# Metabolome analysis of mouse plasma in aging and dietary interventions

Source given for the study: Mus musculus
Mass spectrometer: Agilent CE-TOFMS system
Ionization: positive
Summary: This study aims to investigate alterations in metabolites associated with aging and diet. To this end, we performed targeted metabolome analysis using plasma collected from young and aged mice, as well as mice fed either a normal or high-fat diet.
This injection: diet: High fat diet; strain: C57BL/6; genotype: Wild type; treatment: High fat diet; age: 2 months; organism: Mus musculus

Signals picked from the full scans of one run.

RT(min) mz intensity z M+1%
7.45 135.102 2.0e4 - -
7.47 65.397 3.8e4 - -
7.63 65.397 3.7e4 - -
7.93 65.323 6.0e4 - -
7.94 134.997 4.1e4 - -
7.94 162.991 2.9e4 - -
7.94 219.055 2.4e4 - -
7.94 84.962 2.0e4 - -
7.98 55.016 1.0e6 1 1
7.98 90.978 3.6e5 1 1
7.98 73.028 3.0e5 1 2
7.98 226.956 2.1e5 1 3
7.98 158.967 1.8e5 1 3
7.98 59.011 1.2e5 - -
7.98 64.019 9.9e4 - -
7.98 87.042 7.0e4 1 3
7.98 68.996 6.8e4 1 2
7.98 294.938 6.8e4 - -
7.98 362.927 6.6e4 1 7
7.98 430.913 6.2e4 1 7
7.98 181.030 5.8e4 1 6
7.98 566.891 4.0e4 1 10
7.98 498.902 3.7e4 1 8
7.98 634.882 3.0e4 1 10
7.98 838.846 1.9e4 1 13
7.98 770.861 1.9e4 1 13
7.98 87.005 1.6e4 - -
7.98 906.825 1.4e4 - -
7.98 600.885 1.3e4 1 11
7.99 702.865 2.7e4 - -
8.25 65.514 1.8e4 - -
8.26 65.373 3.0e4 - -
8.36 157.084 9.6e4 - -
8.53 65.514 2.3e4 - -
8.67 149.011 2.9e4 - -
8.67 167.024 2.1e4 - -
8.68 65.397 3.7e4 - -
8.73 65.388 4.0e4 - -
8.77 151.045 9.9e4 1 15
8.77 133.035 9.2e4 1 15
